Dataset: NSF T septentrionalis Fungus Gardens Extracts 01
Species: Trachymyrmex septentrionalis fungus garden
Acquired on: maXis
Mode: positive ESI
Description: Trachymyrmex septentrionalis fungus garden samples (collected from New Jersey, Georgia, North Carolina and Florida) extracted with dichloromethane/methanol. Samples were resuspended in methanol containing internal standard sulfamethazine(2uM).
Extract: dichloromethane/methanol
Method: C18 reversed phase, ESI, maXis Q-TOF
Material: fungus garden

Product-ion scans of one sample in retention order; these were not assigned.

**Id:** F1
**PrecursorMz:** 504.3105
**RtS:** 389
m/z интенсивность
175.1560 116
179.0882 118
221.0894 124
221.8751 125
240.1115 153
299.1630 137
352.2616 1000
353.2612 358
396.2557 225
441.3974 160

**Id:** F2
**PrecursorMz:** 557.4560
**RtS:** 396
m/z интенсивность
210.1551 167
229.1874 156
237.1776 167
239.1705 169
251.0766 174
277.2193 257
340.2712 158
413.2231 160
473.3506 190
557.4495 1000

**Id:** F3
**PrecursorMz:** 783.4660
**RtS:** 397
m/z интенсивность
184.0737 146
280.0884 21
339.1580 25
461.1512 20
483.3087 29
487.2309 1000
488.2351 342
489.2338 97
489.3059 22

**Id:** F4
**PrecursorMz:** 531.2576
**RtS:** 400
m/z интенсивность
195.1178 64
197.0175 66
257.8615 42
303.2805 50
313.2732 81
320.1921 42
403.2146 49
407.2790 44
411.3044 103
531.2557 1000

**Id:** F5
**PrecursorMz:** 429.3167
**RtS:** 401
m/z интенсивность
179.1012 89
210.9756 76
235.0041 75
237.0897 76
245.1326 102
245.2263 90
314.1779 86
326.1086 77
409.3098 81
429.3181 1000

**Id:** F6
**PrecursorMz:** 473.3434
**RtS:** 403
m/z интенсивность
192.2088 173
213.1745 187
266.1705 184
318.2206 168
372.1579 154
392.2880 138
410.2802 192
424.0798 145
431.4230 266
473.3398 1000

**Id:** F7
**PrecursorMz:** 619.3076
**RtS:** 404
m/z интенсивность
205.0723 38
318.2044 28
410.6956 26
477.9857 34
499.3617 49
536.8298 31
539.3508 44
567.1102 28
617.2067 38
619.3076 1000

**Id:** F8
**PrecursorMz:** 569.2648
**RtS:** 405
m/z интенсивность
210.1263 84
233.0733 112
268.8061 76
277.1676 94
445.2836 243
474.1720 96
489.3109 1000
490.3141 102
554.3445 96
569.2653 306

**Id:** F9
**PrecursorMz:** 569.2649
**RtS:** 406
m/z интенсивность
251.0733 129
270.1222 114
277.0884 105
294.9939 97
419.2688 159
480.3056 101
489.3144 424
490.3151 166
491.3047 103
569.2690 1000

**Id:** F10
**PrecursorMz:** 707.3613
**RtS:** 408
m/z интенсивность
365.1360 325
366.1342 81
367.1445 31
394.0263 26
413.1987 120
437.2567 33
490.2838 29
606.4211 58
607.4393 26
707.3586 1000

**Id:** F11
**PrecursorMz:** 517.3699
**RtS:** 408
m/z интенсивность
184.0717 145
285.1859 248
316.1766 158
337.2264 151
355.8686 226
357.1612 165
410.1900 147
427.2048 198
459.2357 175
517.3741 1000

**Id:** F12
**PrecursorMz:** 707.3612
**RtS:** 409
m/z интенсивность
365.1353 259
366.1479 25
413.1908 57
416.1827 19
419.1489 18
426.1925 19
605.4266 18
606.4200 24
607.4220 49
707.3600 1000

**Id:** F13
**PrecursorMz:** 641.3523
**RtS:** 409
m/z интенсивность
249.1469 27
278.0834 30
295.6936 33
369.1888 32
482.3513 38
561.4000 1000
561.5738 30
562.3983 272
563.4020 103
564.4067 31

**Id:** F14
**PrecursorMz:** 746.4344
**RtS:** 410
m/z интенсивность
317.2090 42
413.1957 109
415.1858 36
425.1944 69
451.1955 38
649.4471 1000
649.8155 34
650.4510 340
651.4536 85
744.4539 45

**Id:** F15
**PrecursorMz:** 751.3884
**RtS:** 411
m/z интенсивность
272.9252 23
365.1345 33
413.1914 33
425.1884 24
512.2198 22
649.4486 25
650.4474 52
651.4617 55
652.4562 23
751.3890 1000

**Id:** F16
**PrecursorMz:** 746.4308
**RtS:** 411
m/z интенсивность
317.2027 52
413.1962 82
414.2071 39
416.2063 28
425.1885 48
649.4509 1000
650.4496 256
651.4579 64
665.4375 28
667.1735 26

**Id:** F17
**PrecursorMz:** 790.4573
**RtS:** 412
m/z интенсивность
217.1908 41
317.2172 48
344.8725 40
355.2831 53
457.2144 89
693.4734 1000
694.4821 291
695.4562 54
696.4656 89
738.3978 56

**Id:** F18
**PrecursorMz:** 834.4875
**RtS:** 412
m/z интенсивность
285.0786 41
353.1684 49
498.2807 45
547.3577 49
575.5054 171
576.5056 63
737.4992 1000
738.5027 291
739.5027 167
753.4513 43

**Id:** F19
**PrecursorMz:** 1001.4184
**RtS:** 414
m/z интенсивность
241.1069 51
353.1777 63
467.1012 45
553.2216 65
639.2745 44
641.2743 40
695.3636 43
725.2993 49
806.4424 49
1001.4188 1000

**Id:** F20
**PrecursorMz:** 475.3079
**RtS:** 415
m/z интенсивность
179.1032 938
182.1078 553
189.1679 520
193.1186 486
209.0950 508
211.1343 1000
215.1124 508
295.1996 592
303.2296 698
343.3152 687

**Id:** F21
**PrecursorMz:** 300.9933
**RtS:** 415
m/z интенсивность
165.9829 213
167.9747 42
188.1524 84
224.0374 99
240.2325 253
240.2646 60
241.2776 62
254.0563 89
260.0803 42
300.9901 1000

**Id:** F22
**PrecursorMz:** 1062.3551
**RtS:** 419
m/z интенсивность
329.1169 330
330.1252 79
347.1274 566
347.2001 55
348.1306 567
349.1347 219
369.1102 1000
370.1123 421
384.1851 74
410.3318 58

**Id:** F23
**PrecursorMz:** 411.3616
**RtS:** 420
m/z интенсивность
168.0959 167
187.1477 197
211.1491 279
225.1640 248
227.1791 215
239.1783 241
241.1653 319
253.1934 171
289.2029 230
315.2236 1000

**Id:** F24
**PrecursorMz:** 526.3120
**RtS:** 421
m/z интенсивность
184.0718 430
266.7887 162
303.1924 185
341.3044 1000
342.3140 322
353.1769 177
373.2419 162
399.3131 287
443.3351 202
513.2869 227

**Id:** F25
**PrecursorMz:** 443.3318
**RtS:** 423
m/z интенсивность
181.0480 83
197.0848 94
218.1006 86
224.1572 86
227.1400 84
242.1916 180
324.3175 91
353.2859 101
380.7066 109
443.3344 1000

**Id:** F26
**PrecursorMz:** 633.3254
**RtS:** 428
m/z интенсивность
188.0395 8
210.1220 8
218.1126 8
472.7511 7
497.2082 8
513.3742 41
514.3837 8
583.9117 11
630.3302 7
633.3248 1000

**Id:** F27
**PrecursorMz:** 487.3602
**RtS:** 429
m/z интенсивность
201.1029 89
216.0395 80
243.1374 115
253.0503 98
254.0157 73
328.0495 79
335.1927 82
341.0184 109
350.1732 102
487.3605 1000

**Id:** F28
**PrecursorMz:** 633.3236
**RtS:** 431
m/z интенсивность
247.2022 8
287.2130 5
491.3655 8
513.3730 38
514.3808 7
514.4271 6
553.3569 5
583.4039 6
631.2917 5
633.3246 1000

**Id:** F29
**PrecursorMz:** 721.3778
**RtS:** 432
m/z интенсивность
277.1118 10
375.2274 10
395.1934 12
601.4254 15
619.4353 15
620.4457 51
621.4415 50
622.4396 20
639.8823 12
721.3771 1000

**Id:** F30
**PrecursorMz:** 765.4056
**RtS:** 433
m/z интенсивность
355.1883 22
427.2036 52
467.3174 25
576.4974 26
577.5072 28
663.4573 44
664.4723 97
665.4716 58
666.4753 34
765.4014 1000

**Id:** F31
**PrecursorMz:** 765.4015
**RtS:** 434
m/z интенсивность
184.0736 34
319.2248 23
321.1733 24
467.3117 51
576.5005 38
577.5060 28
663.4633 29
664.4702 113
665.4711 61
765.4018 1000

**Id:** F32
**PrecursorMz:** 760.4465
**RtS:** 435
m/z интенсивность
184.0729 250
239.2352 33
325.2655 51
467.3125 81
575.4996 445
576.5072 178
577.5223 33
663.4647 1000
664.4671 487
665.4680 171

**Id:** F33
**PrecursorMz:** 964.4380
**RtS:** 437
m/z интенсивность
241.1067 1000
242.1078 163
259.1159 341
327.1440 724
345.1555 376
413.1786 310
414.1832 121
431.1884 209
539.2047 111
625.2490 102

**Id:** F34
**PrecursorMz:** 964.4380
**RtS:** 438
m/z интенсивность
241.1068 1000
242.1110 250
259.1163 263
327.1447 629
328.1489 89
345.1549 376
413.1797 245
431.1929 174
517.2252 154
539.2115 81

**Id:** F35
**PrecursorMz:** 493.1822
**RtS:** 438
m/z интенсивность
184.0693 249
244.0745 604
297.0631 678
315.0799 1000
321.1019 285
383.0987 439
401.1117 594
402.1174 260
413.3177 281
447.2876 360

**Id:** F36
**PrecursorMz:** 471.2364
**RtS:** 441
m/z интенсивность
195.1170 80
241.1172 77
302.2034 68
317.9609 92
337.2370 65
371.2469 62
414.2625 62
414.3259 83
457.3340 67
471.2367 1000

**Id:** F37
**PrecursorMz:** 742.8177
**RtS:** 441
m/z интенсивность
263.2370 119
599.5044 1000
600.5065 451
601.5146 209
607.3743 117
671.3687 117
713.4261 116
714.4291 162
727.4617 151
739.4287 159

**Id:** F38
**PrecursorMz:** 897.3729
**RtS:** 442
m/z интенсивность
369.2965 132
370.3036 69
471.2356 259
472.2341 147
553.2253 132
639.2551 133
725.2947 81
796.7897 69
811.3309 92
897.3696 1000

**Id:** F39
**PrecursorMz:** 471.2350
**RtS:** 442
m/z интенсивность
199.1502 29
235.1243 41
251.1075 38
340.2241 34
369.2965 34
371.2563 34
391.2835 34
409.2020 34
468.3558 35
471.2336 1000

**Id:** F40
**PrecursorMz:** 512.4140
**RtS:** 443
m/z интенсивность
168.0656 717
240.2232 648
257.2210 610
369.3019 585
370.2994 566
381.1930 868
397.1977 579
414.3554 547
447.3033 1000
475.1857 799

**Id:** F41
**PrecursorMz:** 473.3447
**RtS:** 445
m/z интенсивность
219.0985 23
225.1278 24
247.1091 21
295.1757 21
391.2898 34
402.3091 26
427.1935 32
428.3322 27
471.2344 262
473.3428 1000

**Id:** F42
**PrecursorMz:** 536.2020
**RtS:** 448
m/z интенсивность
235.0707 255
278.0897 432
281.1001 181
315.0748 615
321.1076 311
401.1081 577
457.3473 1000
458.3499 365
469.1392 333
487.1503 193

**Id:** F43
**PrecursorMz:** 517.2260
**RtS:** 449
m/z интенсивность
241.1055 163
258.1630 90
259.1158 395
286.1506 84
315.6577 131
324.2188 85
370.2076 129
397.2137 94
489.3101 82
515.2643 1000

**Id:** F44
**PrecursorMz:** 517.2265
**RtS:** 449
m/z интенсивность
161.0791 103
193.0563 98
241.1066 173
280.2395 109
353.2101 100
389.2724 109
397.1931 207
434.2063 90
482.3484 115
515.2594 1000

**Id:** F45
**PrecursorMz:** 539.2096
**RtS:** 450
m/z интенсивность
278.0873 99
321.1104 98
340.3214 107
341.3200 73
401.1076 47
454.1760 43
457.3491 1000
458.3511 277
459.3511 70
539.2054 57

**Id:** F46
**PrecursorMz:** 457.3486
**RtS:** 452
m/z интенсивность
173.0959 146
200.0977 240
208.1273 154
271.1708 293
277.1666 157
405.2801 195
428.3363 266
429.1924 203
454.2972 250
457.3461 1000

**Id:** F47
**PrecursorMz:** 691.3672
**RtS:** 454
m/z интенсивность
184.0710 20
403.1915 17
465.2599 22
475.2596 24
520.2746 18
587.8787 16
591.4226 31
651.2150 17
655.3488 22
691.3655 1000

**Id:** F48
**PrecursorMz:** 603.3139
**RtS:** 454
m/z интенсивность
189.0368 27
253.1377 23
261.1669 27
483.3735 28
484.3869 24
523.3591 51
553.2961 24
583.3561 23
584.3381 26
603.3131 1000

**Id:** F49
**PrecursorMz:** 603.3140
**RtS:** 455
m/z интенсивность
201.0524 17
228.1070 17
309.2774 16
314.0844 16
333.1818 15
427.2095 16
447.9901 17
483.3665 40
485.3156 14
603.3153 1000

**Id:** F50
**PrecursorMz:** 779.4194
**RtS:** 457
m/z интенсивность
184.0731 499
185.0768 63
467.3084 32
502.3324 32
597.4869 61
678.4860 57
679.4982 57
775.5167 48
777.5349 33
779.4162 1000

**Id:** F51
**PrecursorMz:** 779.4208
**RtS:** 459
m/z интенсивность
164.0909 29
184.0732 479
185.0761 48
207.9986 96
365.1579 28
479.2635 32
599.5029 30
678.4797 137
679.4768 45
779.4195 1000

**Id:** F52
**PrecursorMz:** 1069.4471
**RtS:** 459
m/z интенсивность
346.1638 30
435.2121 27
441.2253 34
625.2406 31
639.2603 51
685.0045 23
725.2905 27
897.3755 26
983.4124 31
1069.4438 1000

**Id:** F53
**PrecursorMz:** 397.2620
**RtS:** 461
m/z интенсивность
231.2150 698
235.1512 802
299.0218 612
310.1302 785
317.1913 828
355.2233 741
359.1872 1000
375.0268 629
376.2987 836
377.2033 974

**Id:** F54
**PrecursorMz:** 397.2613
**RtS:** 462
m/z интенсивность
174.1298 882
207.1170 914
313.2092 807
331.2076 989
355.2169 1000
360.1989 753
377.2916 882
379.3192 903
380.3142 871
395.2263 946

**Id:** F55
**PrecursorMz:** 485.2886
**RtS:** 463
m/z интенсивность
179.0869 624
323.2151 567
324.1357 567
335.1947 645
377.1548 844
405.2933 1000
415.1674 830
449.2599 752
461.2440 702
483.2914 808

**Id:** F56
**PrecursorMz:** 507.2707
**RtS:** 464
m/z интенсивность
318.2207 74
322.3098 84
381.3432 57
383.2134 59
390.2326 54
427.3371 355
428.3469 89
447.0874 67
467.3209 82
507.2735 1000

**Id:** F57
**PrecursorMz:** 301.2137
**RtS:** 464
m/z интенсивность
173.0575 124
193.1313 125
201.1625 568
240.2320 529
241.1905 129
241.2316 251
253.8825 82
256.1844 93
257.2271 1000
268.2603 170

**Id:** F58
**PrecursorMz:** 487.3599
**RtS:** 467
m/z интенсивность
195.1344 13
216.0522 10
238.1170 8
252.1470 8
260.1327 12
340.0923 8
381.3098 9
383.2963 12
485.2522 133
487.3602 1000

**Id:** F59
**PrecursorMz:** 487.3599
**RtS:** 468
m/z интенсивность
212.1463 32
299.1881 25
316.3025 25
365.2961 24
377.1238 26
405.2986 26
432.2285 27
451.2924 27
485.2537 386
487.3583 1000

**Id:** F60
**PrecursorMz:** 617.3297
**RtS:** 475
m/z интенсивность
184.0689 41
193.0669 55
364.2315 44
409.1713 44
435.2911 49
447.2860 40
461.2776 38
469.3231 62
542.3568 54
617.3272 1000
